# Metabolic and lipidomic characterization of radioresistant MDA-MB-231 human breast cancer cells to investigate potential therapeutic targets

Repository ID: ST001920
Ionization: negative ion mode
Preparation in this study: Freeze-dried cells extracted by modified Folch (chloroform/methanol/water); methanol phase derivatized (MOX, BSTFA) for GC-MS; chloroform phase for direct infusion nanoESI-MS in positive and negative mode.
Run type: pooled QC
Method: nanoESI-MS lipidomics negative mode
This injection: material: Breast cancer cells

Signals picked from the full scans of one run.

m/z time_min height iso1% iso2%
600.2 0.93 3.6e3 - -
1065.4 0.93 3.2e3 - -
620.0 0.93 2.9e3 - -
837.5 0.93 2.8e3 - -
559.2 0.93 7.2e3 - -
568.1 0.93 6.4e3 - -
719.6 0.93 4.8e3 - -
598.2 0.93 3.8e3 - -
1040.7 0.93 3.6e3 - -
510.1 0.93 3.6e3 - -
548.0 0.93 3.2e3 - -
1061.3 0.93 2.8e3 106 -
1036.9 0.93 2.8e3 - -
561.6 0.93 7.5e3 - -
580.2 0.93 5.4e3 - -
560.5 0.93 4.5e3 - -
597.2 0.93 4.4e3 - -
748.8 0.93 3.3e3 - -
630.5 0.93 3.1e3 - -
721.4 0.93 2.8e3 - -
1043.6 0.93 2.8e3 - -
638.0 0.93 2.8e3 - -
578.1 0.93 6.8e3 - -
863.6 0.93 6.1e3 36 -
551.1 0.93 4.4e3 - -
642.2 0.93 4.1e3 - -
722.5 0.93 3.6e3 - -
1061.7 0.93 3.4e3 88 -
554.5 0.93 3.0e3 - -
1014.5 0.93 2.9e3 - -
644.0 0.93 2.9e3 - -
886.7 0.93 6.7e3 - -
591.8 0.93 3.9e3 - -
621.9 0.93 2.8e3 - -
565.7 0.94 6.0e3 - -
607.0 0.94 6.0e3 - -
806.0 0.94 4.1e3 - -
1040.6 0.94 4.0e3 - -
618.1 0.94 3.8e3 - -
764.5 0.94 3.2e3 73 -
540.2 0.94 4.4e3 - -
540.1 0.94 3.9e3 - -
864.6 0.94 3.8e3 - -
581.2 0.94 3.5e3 - -
511.1 0.94 5.3e3 - -
607.2 0.94 4.7e3 - -
888.6 0.94 4.4e3 - -
1066.7 0.94 4.2e3 - -
816.6 0.94 3.3e3 - -
744.6 0.94 3.2e3 - -
784.9 0.94 6.0e3 - -
618.3 0.94 4.6e3 - -
1014.8 0.94 3.1e3 - -
608.0 0.95 7.2e3 - -
587.9 0.95 6.2e3 - -
613.1 0.95 5.9e3 - -
567.1 0.95 5.5e3 - -
810.1 0.95 3.6e3 - -
626.2 0.95 3.3e3 - -
1069.5 0.95 2.9e3 - -
628.3 0.95 2.9e3 - -
1086.5 0.95 2.9e3 - -
622.2 0.95 2.8e3 - -
718.6 0.95 5.3e3 - -
556.7 0.95 4.9e3 - -
862.7 0.95 3.3e3 - -
538.1 0.95 7.4e3 - -
819.4 0.95 4.3e3 - -
617.1 0.95 4.1e3 - -
511.7 0.95 3.9e3 - -
576.5 0.95 3.5e3 - -
1064.5 0.95 3.3e3 - -
884.5 0.95 2.8e3 - -
601.0 0.95 2.8e3 - -
809.1 0.95 5.6e3 - -
1065.8 0.95 4.1e3 - -
569.1 0.95 3.4e3 - -
635.8 0.95 2.9e3 - -
539.3 0.95 6.3e3 - -
590.0 0.95 5.0e3 - -
783.8 0.95 4.6e3 - -
632.2 0.95 3.9e3 - -
810.8 0.95 3.5e3 - -
792.5 0.95 3.5e3 - -
552.1 0.96 4.9e3 - -
805.5 0.96 4.4e3 - -
623.4 0.96 3.3e3 - -
834.6 0.96 3.2e3 - -
511.0 0.96 5.7e3 - -
836.5 0.96 5.0e3 59 -
1070.2 0.96 3.1e3 89 -
863.8 0.96 5.3e3 - -
567.6 0.96 3.5e3 - -
1037.0 0.96 2.9e3 - -
592.7 0.96 2.8e3 - -
568.2 0.96 6.9e3 - -
776.6 0.96 4.0e3 - -
861.7 0.96 3.5e3 - -
720.6 0.96 2.8e3 - -
588.1 0.96 5.8e3 - -
587.6 0.96 5.3e3 - -
632.8 0.96 3.3e3 - -
1041.3 0.96 3.2e3 - -
1013.4 0.96 3.0e3 99 -
716.6 0.96 2.9e3 - -
567.2 0.97 5.8e3 - -
588.9 0.97 5.0e3 - -
817.5 0.97 3.5e3 - -
1068.5 0.97 3.4e3 - -
628.1 0.97 3.4e3 - -
1088.5 0.97 3.3e3 67 -
845.6 0.97 3.0e3 83 -
639.4 0.97 2.9e3 - -
580.4 0.97 4.8e3 - -
632.0 0.97 3.7e3 - -
887.6 0.97 6.7e3 - -
818.7 0.97 5.7e3 39 -
592.0 0.97 5.5e3 - -
619.1 0.97 3.0e3 - -
838.7 0.97 3.0e3 - -
835.5 0.97 5.8e3 56 -
758.1 0.97 5.6e3 - -
590.3 0.97 5.1e3 - -
552.3 0.97 4.2e3 - -
626.4 0.97 3.2e3 - -
792.3 0.97 3.2e3 - -
818.4 0.98 7.5e3 - -
611.0 0.98 7.5e3 - -
577.8 0.98 6.9e3 - -
615.8 0.98 5.9e3 - -
808.6 0.98 5.5e3 - -
790.5 0.98 5.3e3 - -
861.5 0.98 3.5e3 - -
575.5 0.98 3.2e3 - -
630.0 0.98 3.2e3 - -
1030.6 0.98 2.8e3 94 -
722.7 0.98 3.4e3 67 -
889.6 0.98 3.1e3 56 -
883.6 0.98 2.9e3 - -
509.2 0.98 5.8e3 - -
762.3 0.98 4.1e3 - -
600.1 0.98 3.6e3 - -
804.4 0.98 3.3e3 - -
816.4 0.98 3.0e3 - -
508.2 0.98 2.9e3 - -
1060.4 0.98 2.8e3 88 -
807.4 0.98 7.4e3 - -
789.5 0.98 6.6e3 - -
566.5 0.98 6.5e3 - -
748.0 0.98 4.0e3 - -
1067.8 0.98 3.9e3 - -
596.7 0.98 3.3e3 - -
1044.6 0.98 2.8e3 - -
744.6 0.98 2.8e3 - -
748.6 0.98 5.7e3 - -
758.8 0.98 3.5e3 - -
633.0 0.98 3.5e3 - -
642.3 0.98 2.9e3 - -
791.4 0.98 2.8e3 - -
1067.2 0.99 4.4e3 - -
861.5 0.99 4.2e3 60 -
764.5 0.99 3.5e3 61 -
557.7 0.99 3.3e3 - -
722.6 0.99 3.0e3 - -
1063.9 0.99 2.9e3 - -
595.2 0.99 6.9e3 - -
718.6 0.99 5.1e3 - -
888.7 0.99 4.7e3 - -
1064.2 0.99 3.6e3 - -
630.1 0.99 3.1e3 - -
1069.3 0.99 3.0e3 - -
746.7 0.99 2.9e3 - -
548.2 0.99 2.8e3 - -
640.0 0.99 4.0e3 - -
582.3 0.99 7.3e3 - -
560.4 0.99 4.5e3 - -
534.1 0.99 4.3e3 - -
1064.9 0.99 4.1e3 - -
812.5 0.99 2.9e3 - -
745.6 0.99 2.9e3 - -
761.1 0.99 6.8e3 - -
578.1 0.99 6.4e3 - -
533.0 0.99 4.2e3 - -
576.3 0.99 4.1e3 - -
805.6 0.99 3.8e3 - -
576.9 0.99 3.1e3 - -
558.3 1.00 5.7e3 - -
597.2 1.00 4.2e3 - -
818.8 1.00 3.8e3 - -
1060.9 1.00 3.2e3 - -
1087.4 1.00 2.8e3 - -
550.1 1.00 5.8e3 - -
819.4 1.00 4.6e3 - -
613.7 1.00 3.9e3 - -
583.2 1.00 7.3e3 - -
612.0 1.00 6.3e3 - -
718.6 1.00 6.0e3 - -
594.9 1.00 5.2e3 - -
750.6 1.00 4.0e3 - -
642.1 1.00 3.5e3 - -
